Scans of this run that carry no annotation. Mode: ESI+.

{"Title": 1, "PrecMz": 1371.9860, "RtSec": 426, "m_z": [872.6783, 712.3218, 709.5052, 709.3504, 708.5114, 707.6552, 704.4451, 704.3870, 693.6000, 667.6856, 665.4561, 664.4569, 663.4546, 651.0050, 640.4349, 609.3915, 608.3918, 607.3843, 597.2286, 562.6559, 553.3471, 552.3338, 551.3272, 497.2757, 496.2672, 495.2662, 495.0206, 479.4559, 454.5253, 450.7610, 439.9917, 439.2035, 400.2766, 391.4226, 218.8151, 100.8661], "rel_int": [7, 8, 19, 8, 22, 7, 7, 9, 7, 7, 12, 55, 100, 8, 9, 10, 12, 33, 10, 8, 8, 16, 45, 8, 19, 26, 7, 7, 8, 8, 8, 9, 8, 9, 7, 7]}

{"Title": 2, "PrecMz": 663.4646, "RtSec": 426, "m_z": [608.3915, 607.3925, 553.3395, 552.3334, 551.3291, 497.2735, 496.2683, 495.2650, 441.2094, 440.2064, 439.2039, 384.1426, 383.1403, 363.1752, 328.0784, 327.0784, 308.1124, 307.1091, 251.0462, 147.1164], "rel_int": [6, 11, 3, 20, 35, 6, 38, 99, 5, 28, 100, 23, 92, 3, 9, 34, 2, 6, 12, 6]}

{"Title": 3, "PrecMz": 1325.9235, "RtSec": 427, "m_z": [896.6710, 687.4406, 686.4221, 670.7905, 669.4871, 666.4697, 666.4349, 665.4573, 664.4587, 663.4504, 610.3965, 609.3950, 608.3918, 607.5945, 607.3866, 582.8031, 553.3269, 552.3344, 551.3261, 497.2823, 496.2676, 495.8004, 495.2638, 462.7432, 456.7261, 451.0781, 441.2285, 440.2106, 439.2051, 384.1310, 383.1297, 340.0584, 327.0784, 300.3531, 278.1055, 185.8932], "rel_int": [6, 6, 6, 5, 5, 5, 6, 15, 42, 100, 7, 21, 47, 4, 88, 6, 9, 35, 71, 6, 17, 5, 94, 4, 5, 4, 4, 6, 23, 7, 6, 5, 6, 5, 6, 4]}

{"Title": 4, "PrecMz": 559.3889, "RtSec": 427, "m_z": [553.9796, 527.8422, 522.1100, 517.2643, 516.2373, 495.2865, 478.1191, 396.6813, 392.3959, 391.2416, 390.3013, 358.8040, 352.6740, 345.1274, 344.3440, 342.1389, 273.2544, 259.0983, 253.8836, 135.1125], "rel_int": [46, 35, 35, 100, 62, 92, 67, 65, 75, 63, 81, 81, 67, 21, 58, 17, 58, 86, 60, 79]}

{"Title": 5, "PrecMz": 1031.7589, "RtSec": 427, "m_z": [692.8823, 686.4355, 685.4368, 654.4477, 607.3885, 455.2811, 440.1923, 375.2524, 375.1287, 372.2854, 371.1995, 370.2848, 370.1419, 369.7744, 369.7399, 369.2997, 369.2631, 369.1087, 368.9443, 368.2314, 368.1496, 366.2939, 365.2074, 365.1237, 352.7076, 329.8306, 321.3518, 320.8239, 311.1902, 265.9572, 252.8983, 252.8762, 211.1350, 150.0925, 145.1475, 141.1282], "rel_int": [21, 24, 43, 24, 14, 14, 14, 15, 21, 13, 24, 31, 14, 15, 16, 100, 20, 18, 13, 14, 15, 18, 13, 14, 16, 14, 17, 15, 17, 13, 19, 23, 18, 16, 17, 15]}

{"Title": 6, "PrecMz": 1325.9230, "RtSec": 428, "m_z": [686.4218, 685.4274, 666.5010, 666.4612, 665.4587, 664.4606, 663.4505, 610.4133, 610.3644, 609.3854, 608.3939, 607.3875, 554.3340, 553.3276, 552.3290, 551.3282, 539.0350, 502.1622, 496.2686, 495.6983, 495.2636, 489.4744, 475.1772, 470.3477, 440.2088, 439.2038, 438.7860, 437.1075, 419.0027, 382.8272, 368.9671, 363.1790, 299.2743, 298.0227, 276.9847, 135.1194], "rel_int": [6, 7, 5, 5, 9, 71, 93, 8, 4, 8, 41, 88, 5, 9, 31, 88, 5, 4, 32, 4, 100, 5, 5, 4, 8, 25, 6, 5, 4, 5, 5, 6, 4, 5, 5, 5]}

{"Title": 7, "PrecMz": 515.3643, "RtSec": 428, "m_z": [513.3785, 513.3336, 512.4141, 512.3420, 512.2924, 511.6709, 497.4102, 428.3223, 408.8634, 398.4113, 375.3175, 347.0155, 342.6949, 338.8189, 320.1540, 318.7915, 296.7353, 286.2225, 278.0789, 272.3109, 267.1334, 174.1266, 172.1050, 171.1221, 168.9964], "rel_int": [52, 46, 50, 59, 41, 33, 94, 89, 37, 63, 70, 57, 63, 100, 59, 44, 37, 52, 70, 35, 63, 76, 96, 91, 52]}

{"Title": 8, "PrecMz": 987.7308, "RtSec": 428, "m_z": [692.6777, 690.2964, 687.4548, 687.4379, 687.4194, 686.4423, 685.6139, 685.4259, 664.6959, 609.3765, 607.3932, 605.0361, 553.4922, 530.4011, 474.4269, 420.2421, 416.9559, 370.8121, 329.1585, 328.2672, 327.2979, 327.2655, 327.2187, 326.2819, 325.2703, 325.2310, 323.2239, 322.1585, 321.1519, 301.8726, 281.2574, 257.2625, 219.1715, 200.8917, 178.1654, 172.9808], "rel_int": [15, 12, 20, 15, 13, 28, 13, 99, 10, 10, 12, 12, 10, 10, 12, 12, 16, 11, 13, 14, 11, 13, 14, 21, 100, 22, 10, 20, 10, 14, 16, 14, 12, 14, 17, 12]}

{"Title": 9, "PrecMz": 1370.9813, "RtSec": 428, "m_z": [894.9014, 726.3662, 711.3843, 710.5206, 710.3877, 710.3420, 709.5112, 709.3764, 708.5063, 703.4998, 703.3953, 685.4482, 665.4484, 664.4575, 663.4493, 660.2340, 644.8042, 609.3867, 608.3861, 607.3895, 607.1970, 606.5449, 585.2993, 553.3424, 552.3315, 551.3295, 544.9752, 520.5330, 503.9434, 496.2861, 496.2451, 495.2721, 493.1978, 415.7985, 397.9308, 284.0716], "rel_int": [6, 6, 7, 8, 7, 6, 28, 7, 31, 6, 7, 11, 11, 25, 100, 6, 5, 7, 15, 42, 7, 6, 6, 5, 10, 25, 7, 6, 5, 8, 7, 27, 5, 6, 6, 7]}

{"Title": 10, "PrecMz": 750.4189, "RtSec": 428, "m_z": [748.5361, 720.2000, 714.3898, 712.4203, 711.3733, 710.3810, 709.3789, 693.4427, 691.4107, 686.4406, 685.4339, 680.1113, 653.2901, 648.0732, 647.4038, 607.3568, 596.2319, 569.3179, 554.8604, 554.1948, 523.2155, 496.2302, 487.2137, 476.1843, 473.7986, 465.1566, 448.1534, 439.1989, 423.2749, 417.2730, 331.1439, 315.0471, 289.0951, 266.2104, 185.8849, 173.1301], "rel_int": [15, 15, 17, 15, 44, 100, 79, 18, 20, 29, 98, 16, 21, 21, 16, 17, 15, 18, 15, 17, 15, 15, 19, 20, 17, 18, 15, 17, 17, 16, 18, 18, 20, 20, 19, 17]}

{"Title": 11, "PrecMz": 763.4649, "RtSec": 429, "m_z": [759.4413, 747.4094, 725.3611, 705.6130, 687.4326, 686.7922, 686.4324, 685.4451, 678.9025, 676.7625, 666.3440, 666.3080, 608.2274, 607.3680, 592.2661, 551.3264, 496.2568, 466.4581, 447.9259, 439.1947, 433.9301, 430.2604, 409.1694, 404.0764, 402.7533, 399.2142, 396.9309, 363.1601, 332.2168, 323.3134, 301.1537, 290.2536, 233.1810, 226.9653, 154.0784, 104.1059], "rel_int": [41, 22, 41, 22, 31, 26, 88, 100, 25, 23, 24, 42, 22, 23, 22, 22, 26, 21, 31, 21, 22, 21, 22, 31, 28, 27, 23, 28, 29, 23, 23, 27, 37, 30, 24, 35]}

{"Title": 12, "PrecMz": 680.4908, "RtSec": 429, "m_z": [665.4536, 664.4572, 663.4570, 610.9100, 609.3967, 608.3964, 607.3901, 604.5317, 553.3241, 552.3268, 551.3271, 551.1860, 513.0132, 497.2677, 496.2709, 495.2636, 484.3885, 441.2128, 440.2100, 439.2005, 424.1145, 400.9537, 397.3075, 394.0888, 384.1447, 383.1399, 328.3464, 328.0819, 327.0793, 311.6817, 307.1087, 251.0447, 226.9412, 147.1207], "rel_int": [5, 5, 17, 3, 3, 11, 27, 3, 5, 12, 48, 3, 3, 9, 38, 100, 3, 6, 24, 79, 3, 3, 3, 3, 9, 51, 3, 5, 21, 3, 8, 7, 3, 4]}

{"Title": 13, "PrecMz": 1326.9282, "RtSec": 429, "m_z": [686.4186, 685.4263, 666.4741, 665.4524, 664.4539, 663.4495, 623.4193, 611.0921, 609.3854, 608.3912, 607.3930, 605.8978, 580.7432, 577.6729, 557.4134, 554.2040, 553.3333, 552.3297, 551.3287, 543.0763, 502.2066, 498.2671, 497.2800, 496.2691, 495.2646, 494.9298, 494.8677, 491.3430, 471.7428, 460.7541, 440.2063, 439.2550, 439.2014, 427.1572, 383.1325, 368.0782], "rel_int": [6, 8, 8, 11, 37, 76, 4, 4, 21, 40, 60, 7, 4, 4, 4, 5, 13, 36, 100, 4, 4, 5, 7, 34, 77, 4, 5, 4, 4, 4, 7, 5, 9, 4, 5, 4]}

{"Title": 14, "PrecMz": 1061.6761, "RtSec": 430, "m_z": [814.6630, 701.4053, 687.4498, 686.4039, 685.3635, 537.8617, 508.7755, 456.8491, 403.2325, 402.3103, 402.2517, 401.3882, 401.2820, 401.2068, 400.2143, 400.1350, 399.3125, 399.2967, 399.2765, 399.2086, 399.0311, 398.1649, 397.2846, 397.2401, 396.3837, 396.1658, 358.3070, 340.3629, 303.8953, 283.7126, 222.1189, 169.1361, 156.1352, 142.0163, 123.1138, 100.0900], "rel_int": [4, 4, 9, 4, 4, 4, 4, 4, 4, 4, 4, 4, 4, 11, 25, 4, 7, 4, 4, 100, 3, 4, 4, 4, 4, 4, 7, 5, 4, 4, 4, 4, 6, 4, 3, 4]}

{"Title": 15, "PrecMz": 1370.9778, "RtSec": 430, "m_z": [1022.7783, 995.6982, 709.5229, 709.3467, 708.5142, 703.5576, 703.4203, 702.4032, 698.6302, 666.4533, 665.4504, 664.4569, 663.4529, 656.4752, 637.1398, 618.1381, 609.3911, 608.3926, 607.3890, 552.3391, 551.3293, 550.3359, 547.0911, 507.4700, 497.2536, 496.2709, 495.2624, 458.1305, 455.2255, 439.1900, 361.0504, 327.0674, 305.7369, 248.8002, 226.9472, 221.1648], "rel_int": [11, 13, 24, 11, 37, 12, 10, 10, 9, 10, 21, 65, 100, 12, 10, 10, 14, 21, 88, 34, 45, 11, 11, 11, 12, 12, 48, 10, 11, 10, 10, 10, 12, 9, 10, 12]}

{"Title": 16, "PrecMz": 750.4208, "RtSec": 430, "m_z": [712.3917, 711.3793, 710.3794, 709.3726, 695.3401, 694.3531, 693.3486, 691.4261, 691.3842, 691.1540, 686.4396, 685.4312, 683.4161, 671.9297, 664.4544, 654.3064, 653.2989, 648.2908, 647.4093, 629.1471, 610.7477, 535.3183, 520.7916, 506.1348, 488.1981, 487.1960, 487.1599, 443.3042, 419.1369, 403.0487, 353.8633, 349.8202, 317.1482, 291.8086, 157.1070, 125.1316], "rel_int": [31, 42, 62, 100, 22, 27, 35, 21, 17, 22, 59, 99, 18, 17, 18, 17, 18, 18, 21, 22, 19, 24, 18, 19, 18, 21, 19, 17, 17, 18, 18, 18, 17, 22, 17, 20]}

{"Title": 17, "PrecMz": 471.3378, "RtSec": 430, "m_z": [469.3682, 469.3239, 467.2793, 456.3856, 455.2340, 455.1788, 441.9433, 439.3196, 421.3932, 366.1396, 359.9545, 334.3131, 333.0660, 332.1731, 252.8190, 230.1516, 209.0980, 200.1081, 189.9829, 184.8930, 178.1627, 178.1281, 174.1318, 170.0510], "rel_int": [58, 37, 46, 25, 56, 42, 100, 74, 32, 75, 84, 19, 46, 82, 56, 35, 40, 86, 74, 54, 74, 70, 98, 82]}

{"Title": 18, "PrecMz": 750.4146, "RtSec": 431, "m_z": [747.5338, 738.8959, 712.3809, 711.3730, 710.3818, 709.4770, 709.3828, 695.3550, 693.3572, 692.8869, 691.9236, 691.4038, 686.4479, 685.4360, 678.7359, 653.3079, 644.7632, 642.1429, 592.3740, 554.8364, 551.3306, 517.2003, 490.2845, 473.1536, 458.2922, 440.2168, 417.2645, 413.2044, 402.9526, 387.2018, 383.1535, 356.8308, 333.0695, 297.3353, 293.0882, 135.0429], "rel_int": [13, 17, 40, 54, 72, 22, 100, 36, 24, 17, 51, 15, 39, 84, 14, 32, 13, 13, 15, 15, 13, 14, 16, 13, 16, 17, 15, 15, 13, 24, 13, 13, 15, 18, 15, 17]}

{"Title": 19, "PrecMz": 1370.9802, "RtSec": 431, "m_z": [895.5676, 816.3848, 764.7842, 711.5214, 709.5117, 708.5006, 706.6965, 702.4322, 685.4337, 666.4467, 664.4554, 663.5771, 663.4505, 662.8100, 608.3914, 607.3860, 607.1621, 554.0491, 553.4590, 553.3187, 552.3243, 551.3773, 551.3242, 517.8659, 512.9228, 496.2762, 495.2664, 487.8549, 442.8976, 363.1749, 360.0298, 334.3748, 332.8189, 300.0527, 278.1914, 152.1941], "rel_int": [8, 9, 9, 8, 16, 18, 9, 8, 19, 10, 66, 12, 100, 9, 24, 75, 9, 8, 12, 8, 17, 13, 38, 8, 9, 9, 41, 11, 11, 9, 9, 11, 8, 14, 9, 10]}

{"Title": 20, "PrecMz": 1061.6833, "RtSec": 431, "m_z": [909.6191, 808.6749, 783.3562, 688.4407, 687.4452, 686.4690, 685.4220, 672.3577, 664.4387, 648.4577, 610.6294, 561.3248, 405.3293, 405.2892, 403.3882, 403.2461, 401.2071, 400.3129, 399.2593, 399.2109, 398.2719, 398.1488, 397.3470, 397.2320, 396.3538, 382.3208, 358.4304, 358.3149, 336.0150, 310.9055, 307.1269, 297.9500, 275.1821, 231.0612, 224.1374, 158.9760], "rel_int": [25, 25, 34, 27, 27, 44, 100, 32, 24, 29, 27, 23, 25, 29, 23, 29, 31, 27, 25, 81, 38, 22, 30, 24, 29, 35, 33, 51, 27, 30, 25, 28, 28, 26, 25, 34]}

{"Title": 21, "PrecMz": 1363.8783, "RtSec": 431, "m_z": [805.5706, 739.8646, 709.5123, 708.5069, 705.9561, 704.4083, 703.4595, 703.4031, 702.9450, 702.4056, 701.4020, 685.4445, 671.6147, 664.4746, 664.4320, 663.5207, 663.4415, 662.4189, 657.8729, 655.0427, 625.1097, 618.9891, 611.0278, 607.4106, 594.2841, 591.6428, 551.3289, 531.2582, 501.8719, 495.2620, 495.1220, 491.7266, 427.8607, 399.8264, 363.9225, 188.0374], "rel_int": [8, 11, 8, 9, 9, 14, 11, 30, 9, 50, 100, 15, 11, 12, 10, 15, 22, 12, 10, 9, 10, 8, 8, 11, 9, 13, 38, 9, 10, 16, 12, 9, 10, 9, 9, 13]}

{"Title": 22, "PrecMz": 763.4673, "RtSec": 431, "m_z": [761.5403, 760.5190, 725.3682, 718.4538, 703.4042, 698.4564, 690.3220, 687.4506, 686.5308, 686.4376, 685.4301, 684.3891, 626.2397, 623.4835, 607.6625, 582.8937, 562.1786, 551.3493, 530.1440, 528.7976, 508.2726, 479.2375, 475.1290, 441.2363, 439.2151, 439.1818, 431.2349, 403.7520, 395.2234, 387.2516, 383.1384, 353.2083, 310.8388, 297.1226, 269.8628, 247.1328], "rel_int": [21, 24, 21, 17, 25, 20, 19, 42, 26, 63, 100, 24, 21, 23, 19, 25, 18, 18, 22, 20, 19, 20, 20, 26, 18, 18, 20, 28, 26, 20, 26, 22, 23, 27, 18, 18]}

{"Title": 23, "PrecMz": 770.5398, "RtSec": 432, "m_z": [768.5095, 755.6638, 727.4030, 720.5252, 715.1288, 711.3443, 706.4638, 687.2923, 686.4483, 685.4882, 685.4319, 685.3370, 672.3009, 671.3311, 671.2898, 670.3464, 663.4643, 580.4984, 565.7944, 537.1877, 496.2652, 495.2653, 439.1943, 438.7939, 421.0622, 383.1384, 371.1683, 354.8597, 323.0304, 249.1487, 227.1930, 226.9561, 135.0036, 117.0855, 109.0806, 108.0828], "rel_int": [20, 20, 24, 18, 18, 18, 20, 22, 53, 19, 100, 17, 24, 18, 24, 23, 17, 21, 17, 37, 21, 29, 18, 16, 27, 26, 22, 16, 22, 21, 20, 25, 19, 25, 56, 66]}

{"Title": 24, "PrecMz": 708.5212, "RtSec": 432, "m_z": [706.4673, 705.9348, 689.4854, 674.1599, 664.4514, 663.4490, 628.9021, 608.3841, 607.4612, 607.3928, 607.3825, 553.3325, 552.3307, 551.3233, 504.9709, 497.2617, 496.2686, 495.2609, 487.7537, 483.3943, 472.3133, 442.4620, 439.2049, 403.4041, 383.1337, 376.2044, 362.7994, 357.1278, 352.4074, 345.4042, 327.0687, 301.0982, 291.9172, 251.0372, 246.1638, 147.1153], "rel_int": [13, 14, 12, 14, 26, 31, 16, 18, 15, 22, 20, 12, 43, 88, 13, 20, 29, 100, 19, 15, 12, 12, 65, 13, 41, 16, 12, 12, 35, 14, 24, 13, 15, 12, 12, 13]}

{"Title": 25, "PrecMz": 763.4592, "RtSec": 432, "m_z": [747.3813, 733.2422, 725.3574, 720.3702, 716.3267, 687.8416, 687.4313, 686.4355, 685.7069, 685.4366, 678.7410, 665.4650, 664.3206, 663.4386, 607.3758, 591.3571, 588.0126, 553.3278, 551.3383, 525.3796, 523.3970, 513.4863, 496.2473, 495.2753, 440.2167, 439.1890, 434.2498, 431.2596, 422.8896, 410.0591, 386.2535, 383.1448, 327.0744, 287.7732, 227.1930, 100.1118], "rel_int": [18, 24, 19, 17, 24, 14, 19, 56, 16, 100, 14, 14, 14, 15, 17, 17, 19, 15, 29, 21, 15, 16, 15, 19, 15, 19, 18, 20, 16, 24, 15, 20, 18, 17, 17, 30]}

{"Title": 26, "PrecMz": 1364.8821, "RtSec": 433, "m_z": [1092.9257, 1092.5571, 954.7838, 709.9806, 709.4840, 708.4961, 706.5641, 704.4429, 703.4048, 702.4148, 701.4070, 699.4244, 685.4326, 664.4560, 663.4435, 655.2922, 649.1166, 617.6429, 608.4287, 608.3901, 607.3934, 552.3638, 552.3311, 551.3353, 530.8315, 530.3960, 514.6641, 496.3095, 496.2518, 495.2639, 482.1567, 463.7792, 446.9445, 374.6696, 371.7360, 226.9620], "rel_int": [12, 16, 13, 14, 14, 21, 15, 17, 51, 86, 100, 12, 19, 17, 86, 13, 13, 13, 16, 22, 35, 14, 15, 39, 12, 12, 15, 18, 14, 20, 12, 13, 15, 17, 12, 15]}

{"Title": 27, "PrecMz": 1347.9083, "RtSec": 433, "m_z": [687.4408, 686.4391, 685.4363], "rel_int": [10, 40, 100]}

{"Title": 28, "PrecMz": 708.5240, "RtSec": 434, "m_z": [705.4747, 687.4605, 686.4964, 681.2007, 669.4462, 665.4442, 664.4457, 663.5100, 610.3635, 609.4146, 608.3983, 607.3850, 552.3281, 551.3195, 507.3125, 497.2896, 496.2758, 495.2649, 495.1970, 495.1438, 493.0203, 441.2067, 440.2086, 440.1739, 439.2482, 439.1983, 423.1842, 384.1403, 383.1353, 376.2120, 355.2195, 271.1524, 250.1800, 213.1028, 153.8139, 149.0285], "rel_int": [22, 36, 22, 25, 26, 27, 25, 22, 20, 22, 65, 81, 30, 100, 23, 20, 26, 65, 21, 26, 25, 28, 40, 37, 27, 86, 23, 42, 38, 23, 25, 21, 26, 25, 21, 25]}

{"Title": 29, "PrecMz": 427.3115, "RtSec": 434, "m_z": [425.3733, 424.3846, 424.3190, 405.2128, 387.2749, 387.1339, 380.2491, 365.2790, 365.1877, 349.1910, 334.2363, 316.9033, 312.2965, 311.2387, 310.1933, 301.8756, 272.1135, 213.0476, 198.1279, 158.9586, 132.9899, 123.1092, 106.0766], "rel_int": [23, 53, 77, 53, 68, 72, 75, 60, 40, 75, 75, 21, 28, 54, 47, 32, 37, 72, 81, 82, 100, 63, 93]}

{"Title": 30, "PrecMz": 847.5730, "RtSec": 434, "m_z": [828.2268, 808.0047, 765.3672, 745.4017, 735.2967, 706.3152, 695.9859, 687.4504, 686.4475, 685.4394, 683.9358, 665.3518, 664.3101, 648.3864, 647.4067, 647.3022, 592.2332, 532.8233, 507.7833, 495.2501, 478.7189, 216.9229, 190.1172, 189.0730, 186.1310, 186.1072, 185.1113, 184.1116, 183.9981, 183.2053, 183.0967, 183.0638, 182.1051, 156.8226, 145.9901, 103.0747], "rel_int": [31, 41, 27, 33, 29, 28, 28, 33, 100, 84, 31, 35, 34, 31, 29, 32, 30, 40, 28, 27, 27, 27, 27, 32, 95, 36, 92, 34, 44, 51, 28, 31, 32, 37, 31, 34]}

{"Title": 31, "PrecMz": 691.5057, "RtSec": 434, "m_z": [689.5046, 689.4663, 689.4403, 688.5107, 688.4435, 687.4414, 686.4156, 656.8213, 627.4153, 625.8360, 612.4205, 607.3967, 605.0107, 604.4870, 575.2590, 565.4485, 551.3391, 540.0790, 539.3438, 525.3702, 513.3237, 496.2534, 495.2600, 447.2852, 420.7312, 395.7179, 383.1577, 355.2158, 337.1462, 319.0114, 308.8487, 290.8944, 268.9675, 245.0283, 189.0867, 147.0018], "rel_int": [13, 19, 12, 18, 100, 54, 11, 10, 13, 13, 10, 21, 11, 11, 11, 17, 13, 10, 17, 16, 11, 16, 18, 10, 12, 10, 12, 14, 14, 16, 12, 13, 12, 14, 11, 10]}

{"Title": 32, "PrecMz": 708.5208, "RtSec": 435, "m_z": [706.9291, 706.4659, 705.4688, 665.4481, 664.4653, 664.4296, 663.4860, 663.4348, 662.7722, 648.2852, 608.3863, 607.4050, 604.9669, 604.2132, 572.4415, 553.3254, 551.3249, 497.2659, 496.2691, 495.2647, 495.0642, 472.3045, 462.1432, 455.2846, 440.3294, 440.2126, 440.1815, 439.2017, 418.6804, 417.0529, 398.6890, 383.1409, 326.7289, 235.0841, 175.1100, 121.1057], "rel_int": [13, 22, 51, 11, 13, 13, 13, 25, 16, 11, 20, 33, 17, 14, 11, 12, 47, 16, 33, 100, 14, 14, 11, 15, 13, 21, 11, 41, 14, 14, 11, 32, 13, 12, 12, 11]}

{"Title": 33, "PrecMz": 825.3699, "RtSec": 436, "m_z": [823.5474, 755.7566, 716.3586, 687.4764, 687.4407, 686.4303, 685.8684, 685.4380, 685.2743, 684.9097, 643.9597, 607.3777, 591.1635, 557.6667, 552.3029, 496.2672, 493.2724, 473.7980, 450.0846, 445.7376, 409.1527, 377.0580, 376.3241, 371.8434, 333.9381, 302.9729, 198.1196, 164.1422, 164.1160, 164.0829, 163.1245, 162.1205, 161.1288, 161.1055, 158.1039, 145.0706], "rel_int": [19, 12, 11, 19, 44, 74, 12, 100, 12, 14, 13, 11, 12, 13, 12, 10, 15, 10, 10, 12, 13, 13, 16, 12, 16, 11, 13, 12, 15, 13, 13, 15, 13, 20, 13, 14]}

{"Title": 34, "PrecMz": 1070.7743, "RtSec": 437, "m_z": [687.4415, 686.4355, 685.4306, 672.5955, 670.5737, 657.1589, 608.3941, 566.6710, 557.7943, 549.3746, 413.2723, 408.3243, 405.2534, 404.3520, 404.1724, 362.3188, 359.2865, 295.0782, 266.1707, 265.9571, 251.1667, 250.8797, 250.1748, 249.8279, 241.1313, 236.1859, 222.1771, 221.1754, 218.9181, 206.1100, 179.1337, 178.1219, 178.0777, 122.0627, 109.0533, 79.9236], "rel_int": [19, 62, 100, 7, 8, 6, 8, 6, 8, 8, 7, 6, 7, 6, 7, 6, 6, 6, 28, 7, 6, 7, 34, 7, 7, 8, 6, 33, 7, 6, 6, 6, 7, 6, 7, 7]}

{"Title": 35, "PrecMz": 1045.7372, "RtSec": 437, "m_z": [726.4787, 704.4714, 693.4254, 692.9226, 692.4115, 691.4525, 687.4418, 686.4321, 685.4933, 685.4312, 664.4421, 663.4536, 608.4000, 607.3873, 575.9140, 567.3091, 552.3322, 551.3365, 523.9213, 495.2616, 439.2018, 389.8451, 385.2969, 384.2732, 383.3234, 383.2739, 383.1465, 336.3286, 327.0818, 319.3034, 319.2251, 311.1303, 308.0207, 254.1658, 148.1238, 147.1155], "rel_int": [9, 9, 14, 12, 14, 9, 10, 15, 11, 30, 29, 55, 12, 24, 11, 11, 18, 47, 10, 35, 24, 9, 16, 25, 14, 100, 10, 9, 9, 10, 10, 9, 9, 11, 9, 10]}

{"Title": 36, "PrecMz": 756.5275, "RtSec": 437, "m_z": [753.4611, 723.3546, 720.4028, 720.3654, 714.3875, 713.3942, 713.3494, 712.4152, 712.3731, 708.5289, 701.9274, 698.3516, 692.9029, 692.4471, 691.3972, 690.2963, 687.4524, 686.4351, 685.5460, 685.4296, 662.4553, 648.4075, 634.8763, 623.1859, 608.3892, 607.3980, 572.8136, 535.3538, 535.2939, 518.1833, 495.2670, 431.4832, 327.0818, 252.2940, 101.9483, 94.0651], "rel_int": [19, 16, 17, 17, 15, 14, 19, 25, 32, 14, 14, 17, 22, 13, 23, 17, 28, 86, 14, 100, 17, 17, 14, 14, 13, 15, 15, 19, 18, 16, 14, 20, 14, 18, 21, 21]}

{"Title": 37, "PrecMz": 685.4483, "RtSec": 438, "m_z": [496.2672], "rel_int": [100]}

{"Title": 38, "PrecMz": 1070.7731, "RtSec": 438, "m_z": [745.3320, 737.3444, 713.4111, 688.2688, 687.4401, 686.4358, 685.4354, 659.8299, 607.3881, 551.3122, 413.2679, 411.3057, 411.2331, 410.3214, 409.3222, 409.1813, 408.3275, 407.3096, 397.2798, 301.2104, 281.7349, 266.1725, 250.1768, 248.1571, 236.1628, 226.9652, 222.1823, 221.1762, 194.9474, 178.1228, 166.0905, 164.2156, 151.0962, 150.0930, 149.9583, 118.9863], "rel_int": [12, 11, 12, 12, 24, 78, 100, 14, 12, 12, 12, 13, 11, 13, 12, 15, 18, 12, 12, 14, 14, 12, 62, 14, 11, 14, 20, 33, 12, 12, 12, 11, 12, 13, 13, 15]}

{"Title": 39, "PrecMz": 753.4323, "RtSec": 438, "m_z": [751.9157, 751.4465, 750.9882, 715.4583, 715.3931, 712.6246, 712.3796, 711.3770, 711.2916, 710.3840, 709.3801, 695.3491, 694.3608, 693.3536, 689.4619, 687.4403, 686.4473, 685.4334, 669.5278, 669.2549, 663.4417, 591.3624, 539.8490, 524.1900, 495.2672, 492.3406, 473.1618, 441.2951, 414.2414, 388.8593, 383.1581, 379.7685, 269.0984, 268.8406, 148.1165, 94.0660], "rel_int": [13, 10, 12, 15, 10, 11, 51, 57, 14, 72, 100, 31, 11, 24, 10, 27, 21, 65, 11, 10, 16, 15, 10, 11, 16, 10, 12, 12, 9, 10, 11, 13, 15, 11, 10, 10]}

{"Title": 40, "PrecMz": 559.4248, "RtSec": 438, "m_z": [557.5215, 557.4323, 556.3098, 553.8480, 519.3528, 510.3076, 490.7829, 484.9099, 476.3752, 475.3376, 473.3480, 473.3133, 463.2739, 443.5179, 427.9885, 390.2106, 381.4576, 361.3455, 304.7911, 301.2076, 296.0944, 281.8217, 279.9238, 278.2248, 274.2191, 248.2480, 181.1264, 177.9954, 174.1266], "rel_int": [73, 18, 59, 28, 56, 62, 44, 38, 37, 44, 31, 35, 32, 21, 31, 39, 21, 45, 55, 100, 27, 28, 30, 38, 45, 54, 62, 27, 66]}

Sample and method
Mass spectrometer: maXis
Extract: methanol
Run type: standard
Dose: 10 µM
Data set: NIH Pharmacologically Active Library
